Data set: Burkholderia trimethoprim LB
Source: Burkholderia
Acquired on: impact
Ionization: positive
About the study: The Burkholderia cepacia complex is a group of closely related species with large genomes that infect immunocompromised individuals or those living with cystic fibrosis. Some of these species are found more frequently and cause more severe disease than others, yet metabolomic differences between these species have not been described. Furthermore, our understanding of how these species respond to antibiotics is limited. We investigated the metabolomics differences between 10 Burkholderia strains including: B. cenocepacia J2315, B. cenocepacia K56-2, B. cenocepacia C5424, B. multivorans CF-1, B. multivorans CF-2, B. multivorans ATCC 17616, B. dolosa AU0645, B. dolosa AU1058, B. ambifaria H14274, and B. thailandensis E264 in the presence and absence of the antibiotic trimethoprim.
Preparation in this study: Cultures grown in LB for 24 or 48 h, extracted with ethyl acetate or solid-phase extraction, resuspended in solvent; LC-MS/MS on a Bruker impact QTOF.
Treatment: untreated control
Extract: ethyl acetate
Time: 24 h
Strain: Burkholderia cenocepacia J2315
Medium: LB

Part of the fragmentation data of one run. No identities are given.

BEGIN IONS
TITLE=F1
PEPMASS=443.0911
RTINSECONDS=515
443.0914 119
262.0096 72
261.0070 623
245.9837 183
227.0193 304
213.0025 76
211.9957 267
199.0240 439
184.0944 129
183.0913 999
END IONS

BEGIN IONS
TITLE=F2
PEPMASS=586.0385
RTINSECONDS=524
310.0419 169
294.0288 67
293.0347 115
292.0317 999
281.0361 83
280.0315 607
277.0075 159
265.0088 160
262.0389 80
245.0364 89
END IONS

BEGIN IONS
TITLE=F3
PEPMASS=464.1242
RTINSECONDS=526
464.1235 76
261.0070 223
245.9836 78
227.0189 146
211.9953 109
205.1264 123
204.1242 999
199.0242 193
148.0617 379
136.0616 604
END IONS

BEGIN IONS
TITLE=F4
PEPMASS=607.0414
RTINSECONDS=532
333.0259 30
319.0591 29
317.0112 116
316.0190 125
315.0146 999
284.9851 50
283.9910 75
282.9890 574
END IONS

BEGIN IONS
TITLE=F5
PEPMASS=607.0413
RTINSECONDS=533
333.0262 25
319.0572 25
317.0110 92
316.0177 133
315.0146 999
284.9846 71
283.9922 80
282.9887 749
END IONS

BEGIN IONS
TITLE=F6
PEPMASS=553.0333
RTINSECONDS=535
263.0029 78
262.0098 138
261.0069 999
245.9832 57
227.0193 200
213.0039 46
211.9960 125
199.0243 272
END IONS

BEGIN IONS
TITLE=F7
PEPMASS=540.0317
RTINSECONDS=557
540.0319 217
282.0277 57
281.0330 113
280.0316 999
265.0087 155
240.0146 39
END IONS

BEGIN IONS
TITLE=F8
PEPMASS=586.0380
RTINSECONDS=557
586.0340 55
310.0404 84
294.0294 59
293.0357 145
292.0318 999
281.0344 83
280.0327 504
277.0085 162
265.0086 177
262.0355 52
END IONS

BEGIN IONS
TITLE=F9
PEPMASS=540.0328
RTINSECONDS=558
540.0316 230
497.0115 49
496.0211 50
282.0303 55
281.0347 137
280.0322 999
265.0085 128
261.0065 50
END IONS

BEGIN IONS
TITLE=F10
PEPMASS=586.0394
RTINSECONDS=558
586.0353 85
310.0426 97
294.0284 72
293.0330 155
292.0317 999
281.0320 68
280.0316 573
277.0100 148
265.0087 157
262.0385 51
END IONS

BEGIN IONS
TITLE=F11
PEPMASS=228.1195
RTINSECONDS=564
225.6172 96
217.6149 72
217.1135 216
216.6125 999
208.1093 111
207.6069 480
140.0385 54
END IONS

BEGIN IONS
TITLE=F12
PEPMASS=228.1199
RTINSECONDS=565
217.1133 999
209.0984 152
208.1082 456
158.0486 161
END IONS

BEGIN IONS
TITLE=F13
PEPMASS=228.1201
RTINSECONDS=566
217.1137 999
208.1088 396
158.0499 167
140.0379 316
END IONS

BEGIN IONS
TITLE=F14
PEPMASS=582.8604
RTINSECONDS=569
582.8586 715
405.2408 85
404.7410 243
404.2387 480
396.2378 157
395.7347 474
395.2327 999
376.2585 40
END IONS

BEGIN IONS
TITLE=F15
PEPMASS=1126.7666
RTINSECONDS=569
753.5173 28
752.5135 116
751.5106 246
394.2692 22
378.2654 25
377.2625 205
376.2592 999
END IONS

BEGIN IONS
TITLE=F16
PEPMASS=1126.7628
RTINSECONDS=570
753.5156 20
752.5136 103
751.5107 224
394.2700 24
378.2650 23
377.2622 223
376.2590 999
END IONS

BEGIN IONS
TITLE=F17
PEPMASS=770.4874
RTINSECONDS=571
583.3599 23
582.8575 34
399.2439 183
398.2409 999
395.2325 49
393.2849 31
376.2591 54
END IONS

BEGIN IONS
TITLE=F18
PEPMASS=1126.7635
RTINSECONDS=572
753.5165 22
752.5133 105
751.5099 240
394.2698 24
378.2659 26
377.2624 228
376.2590 999
END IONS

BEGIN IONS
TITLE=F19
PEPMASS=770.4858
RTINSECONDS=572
399.2442 176
398.2409 999
395.2328 25
393.2854 26
376.2596 62
261.0068 21
END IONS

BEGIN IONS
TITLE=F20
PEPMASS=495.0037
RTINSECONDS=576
495.0031 742
282.9891 53
281.9936 128
280.9906 999
237.0018 90
END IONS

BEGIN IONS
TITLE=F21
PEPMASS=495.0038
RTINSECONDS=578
495.0033 734
282.9876 72
281.9940 110
280.9913 999
237.0024 88
215.0194 31
END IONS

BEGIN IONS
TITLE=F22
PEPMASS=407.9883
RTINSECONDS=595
360.9911 343
359.9846 431
314.9855 115
313.9811 212
301.9963 140
299.9634 209
282.0062 118
255.9922 386
222.0027 193
106.9983 999
END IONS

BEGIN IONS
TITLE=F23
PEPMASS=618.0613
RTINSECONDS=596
618.0598 290
358.0609 145
263.0026 94
262.0090 123
261.0072 999
245.9839 66
228.0223 51
227.0189 376
211.9959 96
199.0249 321
END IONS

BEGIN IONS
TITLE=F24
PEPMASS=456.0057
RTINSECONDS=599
456.0060 999
454.1767 89
425.9597 166
410.0004 96
408.0035 128
393.9876 175
376.0285 91
374.0150 133
273.9231 88
167.0574 75
END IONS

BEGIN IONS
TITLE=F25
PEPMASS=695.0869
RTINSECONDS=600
695.0848 450
435.0869 170
263.0024 120
262.0103 127
261.0071 999
227.0201 239
211.9956 71
199.0242 198
175.0862 379
157.0768 74
END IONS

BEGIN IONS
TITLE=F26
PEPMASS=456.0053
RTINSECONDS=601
456.0048 999
454.1767 67
437.9945 63
425.9586 64
410.0003 110
408.0023 107
393.9871 107
376.0290 73
375.9745 58
374.0143 78
END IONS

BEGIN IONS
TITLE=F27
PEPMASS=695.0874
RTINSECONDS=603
695.0859 391
437.1922 124
435.0855 155
263.0017 87
262.0100 80
261.0065 999
227.0189 288
199.0252 223
175.0867 395
118.0647 81
END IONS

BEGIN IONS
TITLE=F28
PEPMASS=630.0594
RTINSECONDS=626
630.0602 76
370.0599 108
263.0038 96
262.0086 108
261.0067 999
245.9830 64
227.0198 219
213.0025 32
211.9965 81
199.0247 167
END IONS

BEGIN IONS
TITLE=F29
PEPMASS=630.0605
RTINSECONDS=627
630.0577 75
370.0593 99
263.0030 99
262.0105 123
261.0069 999
245.9836 89
228.0220 32
227.0192 203
211.9962 60
199.0247 217
END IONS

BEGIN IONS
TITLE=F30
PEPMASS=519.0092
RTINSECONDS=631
471.0062 86
409.9770 96
263.0027 112
262.0102 124
261.0067 999
245.9835 106
227.0186 291
213.0017 64
211.9955 158
199.0241 311
END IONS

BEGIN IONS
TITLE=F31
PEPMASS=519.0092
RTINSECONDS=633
517.1766 72
471.0055 118
409.9778 87
263.0033 104
262.0107 99
261.0071 999
245.9840 107
227.0191 186
211.9960 118
199.0245 240
END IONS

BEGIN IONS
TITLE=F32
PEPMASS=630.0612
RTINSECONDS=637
630.0579 31
370.0592 129
263.0034 91
262.0100 116
261.0073 999
245.9834 57
227.0196 196
213.0019 27
211.9971 46
199.0246 191
END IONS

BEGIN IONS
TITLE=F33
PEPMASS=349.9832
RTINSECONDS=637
304.9842 112
303.9902 124
302.9868 676
301.9804 104
287.9638 432
245.9873 72
244.9953 85
243.9919 999
228.9678 98
106.9984 566
END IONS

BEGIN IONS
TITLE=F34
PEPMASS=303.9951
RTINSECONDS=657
303.9949 999
258.0008 132
256.9997 781
255.9917 347
241.9767 517
240.9678 348
208.9950 162
207.9883 142
181.0011 93
179.9936 90
END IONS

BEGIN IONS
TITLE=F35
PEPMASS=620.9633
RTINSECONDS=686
620.9615 574
540.0059 528
477.9893 252
393.9694 232
289.9803 999
END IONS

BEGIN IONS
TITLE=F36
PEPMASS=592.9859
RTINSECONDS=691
317.0011 87
316.0067 110
315.0054 999
304.9839 99
303.9901 122
302.9869 937
296.9936 247
287.9640 86
270.0052 57
269.0001 107
END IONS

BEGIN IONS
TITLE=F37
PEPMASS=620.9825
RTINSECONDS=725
620.9791 999
588.9528 599
542.9499 383
540.0055 574
477.9911 476
393.9689 341
331.9530 275
255.9919 262
END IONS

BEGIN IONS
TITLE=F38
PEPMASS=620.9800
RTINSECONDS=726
620.9762 999
588.9529 649
542.9470 479
540.0062 554
477.9882 475
475.9913 324
393.9704 452
319.9891 299
END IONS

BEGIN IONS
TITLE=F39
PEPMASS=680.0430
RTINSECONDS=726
263.0036 80
262.0100 132
261.0070 999
227.0198 187
211.9976 39
199.0235 121
END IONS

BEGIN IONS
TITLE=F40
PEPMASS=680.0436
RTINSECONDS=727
263.0032 83
262.0092 110
261.0073 999
245.9831 45
227.0191 222
211.9968 48
199.0247 195
END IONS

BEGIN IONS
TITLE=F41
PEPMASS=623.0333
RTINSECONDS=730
623.0305 999
540.0050 750
477.9915 276
393.9720 478
END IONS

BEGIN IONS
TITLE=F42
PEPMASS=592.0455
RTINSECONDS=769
332.0445 32
263.0028 92
262.0101 131
261.0072 999
245.9830 85
227.0196 244
214.0121 31
213.0022 44
211.9955 97
199.0242 242
END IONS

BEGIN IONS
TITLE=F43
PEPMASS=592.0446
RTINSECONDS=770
332.0438 33
263.0034 114
262.0108 106
261.0072 999
245.9835 93
227.0197 263
214.0110 29
213.0041 37
211.9963 95
199.0247 246
END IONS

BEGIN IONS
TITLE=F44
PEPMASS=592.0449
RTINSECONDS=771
332.0451 40
263.0030 90
262.0102 111
261.0071 999
245.9835 81
227.0191 244
213.0022 38
211.9959 92
200.0280 28
199.0245 279
END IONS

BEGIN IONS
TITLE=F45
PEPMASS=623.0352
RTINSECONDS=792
623.0314 999
558.0142 389
540.0060 908
477.9911 476
475.9936 366
393.9704 552
END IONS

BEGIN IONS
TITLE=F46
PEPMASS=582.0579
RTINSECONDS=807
263.0029 95
262.0105 134
261.0073 999
245.9838 92
227.0192 270
214.0118 37
213.0037 54
211.9956 96
200.0281 42
199.0247 248
END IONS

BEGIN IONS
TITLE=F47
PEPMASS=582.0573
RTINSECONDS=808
263.0028 77
262.0099 114
261.0072 999
245.9839 86
228.0211 26
227.0189 244
214.0124 33
211.9960 93
200.0268 27
199.0244 252
END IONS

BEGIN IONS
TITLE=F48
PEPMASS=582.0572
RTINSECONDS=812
304.9843 136
303.9899 149
302.9874 999
287.9638 117
262.0083 54
261.0079 387
227.0210 125
211.9977 50
199.0259 187
END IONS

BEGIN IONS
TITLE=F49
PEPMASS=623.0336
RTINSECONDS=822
623.0329 999
540.0063 927
477.9862 370
393.9727 388
END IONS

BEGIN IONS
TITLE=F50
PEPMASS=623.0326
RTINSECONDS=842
623.0311 999
540.0068 970
477.9880 352
393.9721 427
END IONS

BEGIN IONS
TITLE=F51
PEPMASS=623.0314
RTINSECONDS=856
623.0329 999
540.0048 782
477.9908 558
475.9930 406
END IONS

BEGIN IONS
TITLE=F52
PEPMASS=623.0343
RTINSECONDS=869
623.0315 999
540.0088 627
477.9910 289
END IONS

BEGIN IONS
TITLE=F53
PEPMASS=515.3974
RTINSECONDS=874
515.3958 414
387.2422 184
350.7594 376
350.2579 999
313.2049 100
295.1946 158
231.1429 320
223.0493 203
131.0014 153
112.0280 296
END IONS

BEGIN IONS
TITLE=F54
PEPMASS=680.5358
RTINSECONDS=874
516.3992 52
515.8974 145
515.3954 214
354.2693 190
353.2658 999
351.2603 48
350.7600 180
350.2578 464
231.1429 91
END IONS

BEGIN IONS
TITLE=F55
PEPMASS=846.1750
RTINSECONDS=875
681.0338 29
516.9001 25
516.3997 103
515.8981 300
515.3961 468
359.2642 25
352.2563 26
351.2610 121
350.7595 408
350.2577 999
END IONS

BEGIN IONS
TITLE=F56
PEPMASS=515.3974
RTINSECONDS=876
515.3951 416
387.2426 155
350.7601 367
350.2578 999
313.2057 133
295.1942 166
231.1431 410
223.0484 246
131.0018 138
112.0281 277
END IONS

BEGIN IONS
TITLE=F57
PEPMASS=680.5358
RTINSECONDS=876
516.3989 39
515.8983 146
515.3965 208
354.2697 181
353.2661 999
351.2612 47
350.7597 184
350.2581 432
231.1430 79
END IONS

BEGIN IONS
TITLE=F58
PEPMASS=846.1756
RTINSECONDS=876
681.0370 23
680.5353 29
516.9015 25
516.3986 112
515.8976 301
515.3961 462
352.2556 29
351.2614 109
350.7593 426
350.2581 999
END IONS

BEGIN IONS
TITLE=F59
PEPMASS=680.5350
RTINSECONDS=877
516.3997 50
515.8977 132
515.3959 198
354.2694 187
353.2660 999
351.2606 46
350.7595 166
350.2578 411
231.1428 72
END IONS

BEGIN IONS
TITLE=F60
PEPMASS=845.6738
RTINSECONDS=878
680.5364 29
516.8994 22
516.3986 90
515.8966 262
515.3952 425
359.2630 24
352.2553 24
351.2613 93
350.7599 416
350.2580 999
END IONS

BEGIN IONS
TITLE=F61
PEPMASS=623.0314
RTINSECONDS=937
623.0311 999
540.0040 774
475.9919 454
393.9709 459
331.9532 334
END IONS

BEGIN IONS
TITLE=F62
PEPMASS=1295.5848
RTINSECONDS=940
1295.5862 485
1293.5834 93
1293.0791 88
1292.5754 43
978.4393 88
977.9379 150
977.4373 136
661.2947 69
660.2919 334
659.2876 999
END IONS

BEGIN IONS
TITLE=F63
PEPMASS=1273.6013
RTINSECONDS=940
1273.6044 513
639.3121 66
638.3090 332
637.3056 999
582.2469 38
581.2433 147
END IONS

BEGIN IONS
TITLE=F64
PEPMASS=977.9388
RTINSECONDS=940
977.9370 954
976.4350 24
975.9293 78
975.4341 112
974.9297 182
974.4288 91
661.2925 67
660.2904 374
659.2874 999
637.3013 22
END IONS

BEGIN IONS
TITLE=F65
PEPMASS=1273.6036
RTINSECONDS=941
1273.6035 324
639.3129 66
638.3099 345
637.3065 999
582.2474 45
581.2441 165
END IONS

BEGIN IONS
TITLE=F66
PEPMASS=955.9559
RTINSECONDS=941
639.3124 82
638.3086 373
637.3051 999
582.2465 95
581.2427 315
525.1824 30
END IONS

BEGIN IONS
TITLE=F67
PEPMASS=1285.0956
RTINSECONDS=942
1285.0968 260
1275.6106 151
1274.6089 361
1273.6062 454
966.9465 153
966.4462 126
660.2910 265
659.2883 744
638.3093 324
637.3060 999
END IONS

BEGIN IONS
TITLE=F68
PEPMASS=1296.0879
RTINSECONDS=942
1296.0864 308
1293.5818 61
1293.0787 41
978.9406 37
978.4392 96
977.9380 161
977.4352 152
661.2938 69
660.2912 330
659.2878 999
END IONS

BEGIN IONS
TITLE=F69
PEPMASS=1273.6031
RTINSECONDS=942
1273.6024 491
639.3124 65
638.3088 336
637.3054 999
582.2474 40
581.2433 145
END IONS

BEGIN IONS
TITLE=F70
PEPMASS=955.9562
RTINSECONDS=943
639.3109 88
638.3089 360
637.3052 999
582.2464 87
581.2432 274
525.1794 22
END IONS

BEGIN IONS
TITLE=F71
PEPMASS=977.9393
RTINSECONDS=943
977.9375 797
975.4337 41
974.9288 45
974.4254 27
661.2926 71
660.2896 359
659.2867 999
END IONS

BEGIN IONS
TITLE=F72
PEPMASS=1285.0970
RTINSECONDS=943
1285.0944 277
1275.6115 120
1274.6061 346
1273.6017 507
966.9449 137
966.4454 128
660.2913 330
659.2873 868
638.3092 331
637.3055 999
END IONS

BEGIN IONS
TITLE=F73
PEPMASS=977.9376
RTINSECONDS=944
977.9367 678
974.9263 26
661.2939 82
660.2902 344
659.2872 999
END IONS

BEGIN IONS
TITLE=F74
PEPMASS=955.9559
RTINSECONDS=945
639.3107 73
638.3080 355
637.3046 999
582.2458 94
581.2418 279
525.1806 32
END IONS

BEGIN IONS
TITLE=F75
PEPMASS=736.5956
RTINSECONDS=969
558.4449 41
557.9438 122
557.4418 166
382.3006 174
381.2971 999
379.2924 38
378.7908 118
378.2890 283
245.1591 29
END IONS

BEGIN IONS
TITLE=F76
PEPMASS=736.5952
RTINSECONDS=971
558.4452 47
557.9438 109
557.4420 154
382.3008 197
381.2970 999
379.2919 34
378.7909 120
378.2893 261
245.1582 36
END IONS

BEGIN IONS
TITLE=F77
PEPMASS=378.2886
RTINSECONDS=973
378.2889 999
359.2464 110
341.2364 170
324.2293 55
323.2255 195
245.1595 52
223.0490 65
149.0117 63
131.0009 292
112.0280 181
END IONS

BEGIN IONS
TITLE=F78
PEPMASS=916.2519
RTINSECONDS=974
737.0964 42
736.5958 43
558.9472 51
558.4464 132
557.9441 408
557.4420 559
379.7926 26
379.2923 129
378.7909 430
378.2897 999
END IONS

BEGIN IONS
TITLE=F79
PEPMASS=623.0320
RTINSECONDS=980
623.0352 999
540.0065 631
477.9882 314
END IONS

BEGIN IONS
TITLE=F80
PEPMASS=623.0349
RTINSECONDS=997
623.0320 999
540.0049 728
393.9679 322
END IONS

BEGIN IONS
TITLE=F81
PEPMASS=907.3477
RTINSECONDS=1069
907.3486 999
515.1951 13
END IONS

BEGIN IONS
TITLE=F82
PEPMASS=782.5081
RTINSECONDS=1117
782.5098 184
346.1775 103
303.1705 111
261.1680 54
260.1634 302
220.1772 110
219.1739 999
217.1583 222
END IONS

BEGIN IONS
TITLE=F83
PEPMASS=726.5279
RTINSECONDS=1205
726.5280 183
682.4729 34
681.4705 64
135.0798 49
133.0643 23
129.0540 58
120.0883 81
119.0848 999
111.0435 47
91.0536 27
END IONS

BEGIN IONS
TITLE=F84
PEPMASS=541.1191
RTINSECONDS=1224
541.1187 999
200.9508 46
END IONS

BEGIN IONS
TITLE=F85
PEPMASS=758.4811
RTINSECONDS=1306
758.4801 172
714.4288 90
713.4280 159
195.0033 115
133.0652 47
120.0887 83
119.0852 999
END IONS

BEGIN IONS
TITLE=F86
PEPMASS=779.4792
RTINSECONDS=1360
779.4808 799
563.5035 54
501.2565 50
216.9836 123
198.9732 999
END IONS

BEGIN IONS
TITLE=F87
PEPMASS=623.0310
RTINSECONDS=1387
623.0305 999
540.0051 816
477.9866 474
475.9956 281
393.9717 345
END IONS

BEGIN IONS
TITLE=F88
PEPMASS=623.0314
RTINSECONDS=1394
623.0321 999
558.0170 368
540.0067 722
477.9875 258
475.9925 410
455.9866 280
393.9683 290
END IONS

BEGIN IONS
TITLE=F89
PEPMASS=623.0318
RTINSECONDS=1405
623.0314 999
558.0178 257
540.0075 474
477.9907 279
475.9934 163
413.9778 258
393.9706 305
331.9525 202
END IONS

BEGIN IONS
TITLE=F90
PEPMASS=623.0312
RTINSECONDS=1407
623.0295 999
558.0160 303
540.0070 724
477.9901 357
475.9977 275
455.9854 218
415.9736 233
413.9784 330
393.9732 366
331.9532 231
END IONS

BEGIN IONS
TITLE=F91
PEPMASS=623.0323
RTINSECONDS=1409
623.0303 999
558.0189 290
540.0059 649
477.9901 281
475.9937 312
413.9774 239
393.9716 353
END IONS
